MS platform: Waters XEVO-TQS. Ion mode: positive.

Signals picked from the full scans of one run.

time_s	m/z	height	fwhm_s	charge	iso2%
190	214.569	1.4e7	18	-	-
190	153.237	1.1e7	34	-	-
190	152.670	1.0e7	30	-	-
190	153.300	9.4e6	38	-	-
190	152.607	8.4e6	34	-	-
190	226.608	6.6e6	14	-	-
192	215.136	4.2e7	14	-	-
192	215.073	3.7e7	16	2	-
192	214.947	3.5e7	18	-	-
192	215.199	3.5e7	16	-	-
192	215.262	3.4e7	18	-	-
192	214.758	3.4e7	18	-	-
192	215.010	3.4e7	18	2	-
192	215.325	3.4e7	16	-	-
192	214.884	3.3e7	18	-	-
192	214.821	3.2e7	16	-	-
192	215.389	3.0e7	16	-	-
192	214.695	2.8e7	18	-	-
192	214.632	2.3e7	18	-	-
192	215.452	2.2e7	16	-	-
192	187.024	2.1e7	20	-	-
192	187.150	2.1e7	18	-	-
192	187.213	2.0e7	22	-	-
192	187.276	2.0e7	14	-	-
192	186.835	1.9e7	16	-	-
192	186.961	1.9e7	18	-	-
192	186.898	1.8e7	20	-	-
192	187.087	1.8e7	18	-	-
192	186.709	1.8e7	16	-	-
192	187.339	1.7e7	18	-	-
192	186.772	1.5e7	20	-	-
192	186.646	1.4e7	20	-	-
192	166.286	1.4e7	20	-	-
192	186.583	1.4e7	18	-	-
192	187.402	1.3e7	18	-	-
192	153.111	1.1e7	36	-	-
192	152.859	1.0e7	36	-	-
192	227.365	9.0e6	22	-	-
192	187.465	8.6e6	8	-	-
192	226.671	7.5e6	16	-	-
192	186.520	6.8e6	12	-	-
194	166.223	1.4e7	20	-	-
194	165.718	1.3e7	20	-	-
194	165.781	1.3e7	24	-	-
194	166.160	1.3e7	20	-	-
194	165.655	1.2e7	18	-	-
194	166.349	1.1e7	20	-	-
194	210.220	7.9e6	14	-	-
196	165.844	1.4e7	24	-	-
196	165.907	1.4e7	20	-	-
196	166.097	1.3e7	22	-	-
196	165.970	1.3e7	22	-	-
196	166.034	1.3e7	24	-	-
196	165.592	9.7e6	18	-	-
196	166.412	9.6e6	12	-	-
198	173.345	9.8e6	106	-	-
202	300.290	1.3e7	50	-	-
202	299.849	1.2e7	48	-	-
202	299.975	1.2e7	50	-	-
202	303.063	1.1e7	24	-	-
202	303.315	1.1e7	20	-	-
202	302.937	1.0e7	18	-	-
204	485.960	1.6e7	58	-	-
204	300.038	1.3e7	44	-	-
204	299.912	1.2e7	48	-	-
204	264.994	1.1e7	48	-	-
204	303.126	1.1e7	18	-	-
204	303.189	1.1e7	16	-	-
204	303.000	1.1e7	16	-	-
204	264.742	1.0e7	52	-	-
204	302.874	1.0e7	16	-	-
204	300.416	9.6e6	42	-	-
204	264.868	9.6e6	52	-	-
204	303.252	9.3e6	16	-	-
204	302.748	9.3e6	14	-	-
204	303.378	8.8e6	10	-	-
204	302.811	8.6e6	14	-	-
206	486.149	2.4e7	60	-	-
206	487.661	1.1e7	54	-	-
206	487.031	1.1e7	50	-	-
206	299.786	1.0e7	44	-	-
208	486.590	2.7e7	60	1	-
208	486.086	2.2e7	58	-	-
208	230.768	1.4e7	24	-	-
208	459.239	1.3e7	62	-	-
208	300.101	1.2e7	46	-	-
208	487.220	1.1e7	54	-	-
208	230.579	9.9e6	16	-	-
208	299.660	9.7e6	38	-	-
210	458.608	3.7e7	58	1	-
210	486.401	3.0e7	54	1	-
210	486.464	2.9e7	62	2	-
210	486.275	2.8e7	58	1	-
210	486.338	2.8e7	54	2	-
210	486.023	2.0e7	56	-	-
210	230.957	1.6e7	24	-	-
210	485.897	1.3e7	40	-	-
210	300.353	1.2e7	50	-	-
210	264.805	9.5e6	50	-	-
210	231.462	8.9e6	14	-	-
212	458.356	4.0e7	56	-	-
212	458.797	2.5e7	56	1	-
212	231.020	1.9e7	26	-	-
212	231.146	1.7e7	26	-	-
212	231.209	1.7e7	28	-	-
212	231.272	1.6e7	24	-	-
212	231.083	1.6e7	28	-	-
212	230.831	1.6e7	24	-	-
212	458.986	1.6e7	50	-	-
212	230.894	1.5e7	26	-	-
212	459.491	1.5e7	54	-	-
212	231.336	1.5e7	26	-	-
212	459.428	1.5e7	52	-	-
212	230.705	1.3e7	24	-	-
212	230.642	1.2e7	24	-	-
212	231.399	1.2e7	24	-	-
212	265.246	9.9e6	56	-	-
214	264.048	4.3e7	56	2	-
214	264.237	4.3e7	54	-	-
214	263.796	3.8e7	58	-	-
214	264.616	1.4e7	50	-	-
214	265.309	1.1e7	50	-	-
216	263.733	3.5e7	58	-	-
216	263.607	2.9e7	58	-	-
216	156.074	2.7e7	14	-	-
216	156.137	2.7e7	14	-	-
216	155.885	2.7e7	14	-	-
216	156.011	2.6e7	14	-	-
216	156.200	2.6e7	14	-	-
216	155.948	2.6e7	14	-	-
216	155.822	2.5e7	14	-	-
216	155.696	2.4e7	14	-	-
216	156.263	2.4e7	14	-	-
216	156.326	2.3e7	14	-	-
216	155.759	2.2e7	14	-	-
216	155.633	2.1e7	14	-	-
216	155.570	1.9e7	14	-	-
216	156.389	1.6e7	14	-	-
216	155.507	1.2e7	10	-	-
216	156.452	1.1e7	10	-	-
216	189.356	1.0e7	108	-	-
216	279.743	9.6e6	44	-	-
218	264.300	4.3e7	54	-	-
218	263.922	4.2e7	54	-	-
218	263.859	4.1e7	54	-	-
218	264.363	3.9e7	54	-	-
218	264.426	3.2e7	48	2	-
218	263.544	1.4e7	102	-	-
218	265.120	1.1e7	48	-	-
218	265.183	1.1e7	50	-	-
218	280.310	1.0e7	36	-	-
218	280.247	1.0e7	34	-	-
218	265.057	1.0e7	52	-	-
218	188.537	9.9e6	108	-	-
220	263.985	4.7e7	54	2	-
220	264.111	4.4e7	52	-	-
220	264.174	4.3e7	56	2	-
220	263.670	3.5e7	56	-	-
220	487.472	1.2e7	48	-	-
220	280.184	9.6e6	36	-	-
222	458.671	3.6e7	52	2	-
222	458.104	3.4e7	52	1	-
222	457.978	2.8e7	54	-	-
222	486.527	2.7e7	64	1	-
222	486.653	2.5e7	60	2	-
222	486.212	2.4e7	62	-	-
222	457.915	2.2e7	58	-	-
222	458.860	2.0e7	52	2	-
222	223.141	1.7e7	26	-	-
222	486.905	1.5e7	50	-	-
222	459.554	1.5e7	58	-	-
222	222.889	1.4e7	24	-	-
222	459.680	1.3e7	50	-	-
222	222.763	1.2e7	28	-	-
222	457.852	1.2e7	36	-	-
222	279.995	1.2e7	40	-	-
222	459.743	1.2e7	50	-	-
222	280.058	1.2e7	44	-	-
222	279.932	1.1e7	42	-	-
222	487.094	1.1e7	52	-	-
222	280.373	9.3e6	22	-	-
222	279.806	9.3e6	32	-	-
222	279.680	8.9e6	32	-	-
222	172.526	7.4e6	22	-	-
224	458.293	4.1e7	54	1	-
224	458.482	4.1e7	54	-	-
224	458.545	4.0e7	52	2	-
224	458.419	4.0e7	52	2	-
224	458.230	3.7e7	54	2	-
224	458.167	3.6e7	54	1	-
224	458.041	3.1e7	54	-	-
224	486.716	2.4e7	54	-	-
224	486.779	2.0e7	56	-	-
224	223.204	1.7e7	32	-	-
224	362.119	1.5e7	54	-	-
224	223.268	1.5e7	48	-	-
224	222.826	1.4e7	26	-	-
224	223.331	1.4e7	50	-	-
224	279.869	1.0e7	30	-	-
226	221.503	2.5e7	28	-	-
226	222.700	1.2e7	26	-	-
226	223.394	1.1e7	24	-	-
226	240.286	1.0e7	32	-	-
226	240.034	8.6e6	16	-	-
228	334.325	3.3e7	42	-	-
228	334.514	2.9e7	44	-	-
228	229.255	2.7e7	12	-	-
228	229.003	2.7e7	12	2	-
228	229.192	2.6e7	12	-	-
228	229.066	2.5e7	12	-	-
228	229.318	2.4e7	12	-	-
228	228.940	2.4e7	12	-	-
228	229.129	2.3e7	14	-	-
228	228.814	2.2e7	12	-	-
228	228.751	2.1e7	14	-	-
228	228.688	1.9e7	12	-	-
228	229.445	1.5e7	12	-	-
228	334.766	1.0e7	30	-	-
228	240.475	9.9e6	28	-	-
228	228.562	9.9e6	8	-	-
228	240.223	9.6e6	38	-	-
228	240.412	9.3e6	28	-	-
228	239.971	9.2e6	30	-	-
230	228.877	2.4e7	14	-	-
230	229.382	2.4e7	14	-	-
230	228.625	1.8e7	12	-	-
232	304.765	3.9e7	52	-	-
232	305.332	3.4e7	46	-	-
232	305.584	2.5e7	52	-	-
232	305.710	1.3e7	52	-	-
236	361.930	2.4e7	48	-	-
236	361.993	2.0e7	46	-	-
236	362.434	1.9e7	40	-	-
236	362.560	1.7e7	40	-	-
236	362.056	1.7e7	42	-	-
238	359.724	4.5e7	46	-	-
238	227.302	4.0e7	24	-	-
238	247.219	3.8e7	26	-	-
238	247.282	3.4e7	26	-	-
238	178.956	2.5e7	20	2	-
238	179.271	2.3e7	22	-	-
238	178.703	1.8e7	28	-	-
238	209.211	1.7e7	22	-	-
238	208.770	1.7e7	20	-	-
238	362.497	1.7e7	48	-	-
238	197.046	1.6e7	18	-	-
238	208.896	1.5e7	22	-	-
238	197.109	1.5e7	26	-	-
238	208.833	1.5e7	22	-	-
238	362.623	1.5e7	44	-	-
238	208.644	1.2e7	16	-	-
238	197.424	1.1e7	12	-	-
238	240.349	8.9e6	34	-	-
240	227.175	4.8e7	24	-	-
240	226.986	4.2e7	26	2	-
240	226.923	3.9e7	26	-	-
240	283.083	3.7e7	32	2	-
240	247.156	3.6e7	26	-	-
240	283.020	3.6e7	34	2	-
240	247.345	3.6e7	24	-	-
240	283.146	3.5e7	32	-	-
240	226.734	3.5e7	24	-	-
240	282.957	3.5e7	30	2	-
240	282.831	3.4e7	34	-	-
240	283.209	3.3e7	34	-	-
240	282.705	3.3e7	34	-	-
240	282.768	3.3e7	34	-	-
240	282.894	3.3e7	40	-	-
240	246.715	3.2e7	28	-	-
240	283.272	3.2e7	34	-	-
240	334.451	3.1e7	40	-	-
240	282.642	3.1e7	38	-	-
240	334.388	3.1e7	44	-	-
240	247.408	2.8e7	26	-	-
240	334.577	2.6e7	54	-	-
240	179.208	2.5e7	20	-	-
240	179.019	2.4e7	20	-	-
240	303.693	2.4e7	40	-	-
240	179.145	2.3e7	20	-	-
240	179.082	2.3e7	22	-	-
240	178.892	2.3e7	22	-	-
240	334.640	2.3e7	44	-	-
240	179.334	2.2e7	20	-	-
240	178.766	2.2e7	22	-	-
240	247.471	2.1e7	24	-	-
240	178.829	2.1e7	22	-	-
240	209.274	1.9e7	20	-	-
240	209.148	1.8e7	20	-	-
240	209.022	1.8e7	22	-	-
240	179.397	1.8e7	20	-	-
240	209.085	1.7e7	24	-	-
240	178.640	1.7e7	22	-	-
240	196.920	1.6e7	20	-	-
240	244.446	1.6e7	30	-	-
240	178.577	1.6e7	24	-	-
240	208.959	1.6e7	22	-	-
240	197.172	1.6e7	22	-	-
240	196.857	1.6e7	18	-	-
240	196.731	1.4e7	16	-	-
240	209.337	1.4e7	48	-	-
240	196.794	1.4e7	20	-	-
240	208.707	1.4e7	16	-	-
240	209.400	1.2e7	20	-	-
240	197.361	1.2e7	18	-	-
240	240.097	1.1e7	30	-	-
240	196.605	1.0e7	10	-	-
240	244.383	1.0e7	8	-	-
240	240.160	1.0e7	30	-	-
240	240.538	9.9e6	20	-	-
240	208.581	9.4e6	10	-	-
240	244.068	8.7e6	8	-	-
240	239.845	8.1e6	12	-	-
242	227.112	4.4e7	24	2	-
242	227.049	4.4e7	26	2	-
242	227.238	4.3e7	26	-	-
242	226.860	4.0e7	26	-	-
242	226.797	3.9e7	24	-	-
242	227.365	3.8e7	24	-	-
242	305.269	3.4e7	48	-	-
242	227.428	3.2e7	24	-	-
242	305.395	3.2e7	58	-	-
242	226.671	3.1e7	26	-	-
242	283.335	3.0e7	30	-	-
242	305.458	2.9e7	48	-	-
242	305.521	2.8e7	50	-	-
242	282.579	2.7e7	44	-	-
242	226.608	2.6e7	24	-	-
242	283.398	2.4e7	34	-	-
242	282.516	2.1e7	74	-	-
242	305.647	2.1e7	42	-	-
242	226.545	1.6e7	22	-	-
242	197.235	1.6e7	22	-	-
242	196.983	1.5e7	20	-	-
242	197.298	1.4e7	26	-	-
242	196.668	1.1e7	16	-	-
242	228.184	8.7e6	10	-	-
242	228.121	8.1e6	14	-	-
246	331.677	3.3e7	74	-	-
248	294.050	2.5e7	38	-	-
248	294.176	2.5e7	42	-	-
248	294.365	2.1e7	42	-	-
248	169.248	8.8e6	26	-	-
248	222.889	7.5e6	16	-	-
250	293.987	2.5e7	42	2	-
250	293.672	2.0e7	38	-	-
250	168.744	9.7e6	26	-	-
250	151.220	9.1e6	28	-	-
250	222.763	8.6e6	12	-	-
250	222.700	8.3e6	10	-	-
250	169.374	8.0e6	22	-	-
252	294.239	2.6e7	38	-	-
252	293.861	2.4e7	38	-	-
252	294.302	2.3e7	44	-	-
252	293.798	2.3e7	38	-	-
252	293.924	2.3e7	42	-	-
252	293.735	2.1e7	38	-	-
252	174.039	1.9e7	182	-	-
252	294.428	1.8e7	38	-	-
252	173.850	1.7e7	197	-	-
252	173.976	1.7e7	207	-	-
252	169.122	9.5e6	22	-	-
252	168.807	9.3e6	16	-	-
252	96.630	6.9e6	18	-	-
254	294.113	2.4e7	40	-	-
254	280.184	1.3e7	74	-	-
254	169.059	1.1e7	26	-	-
254	150.590	9.5e6	36	-	-
254	150.653	8.0e6	12	-	-
254	96.756	7.7e6	26	-	-
254	264.805	6.7e6	22	-	-
256	293.609	1.8e7	38	-	-
256	293.546	9.9e6	22	-	-
256	85.346	7.7e6	28	-	-
256	264.994	7.7e6	28	-	-
256	115.416	7.5e6	16	-	-
258	282.138	2.7e7	66	-	-
258	282.327	2.5e7	66	-	-
258	174.228	1.7e7	195	-	-
258	173.787	1.5e7	193	-	-
258	279.932	1.3e7	72	-	-
258	279.743	1.2e7	68	-	-
258	265.183	7.6e6	40	-	-
258	174.480	6.9e6	18	-	-
260	282.201	2.8e7	62	-	-
260	281.759	2.4e7	62	-	-
260	189.041	2.0e7	76	-	-
260	174.165	1.7e7	187	-	-
260	173.724	1.6e7	174	-	-
260	173.598	1.3e7	182	-	-
260	265.246	8.7e6	36	-	-
260	169.311	8.5e6	28	-	-
262	282.264	2.7e7	66	-	-
262	282.075	2.6e7	64	-	-
264	281.822	2.4e7	62	-	-
264	188.852	2.0e7	66	-	-
264	174.102	1.7e7	154	-	-
264	188.726	1.7e7	142	-	-
264	189.293	1.7e7	112	-	-
264	174.354	1.5e7	174	-	-
264	189.419	9.2e6	32	-	-
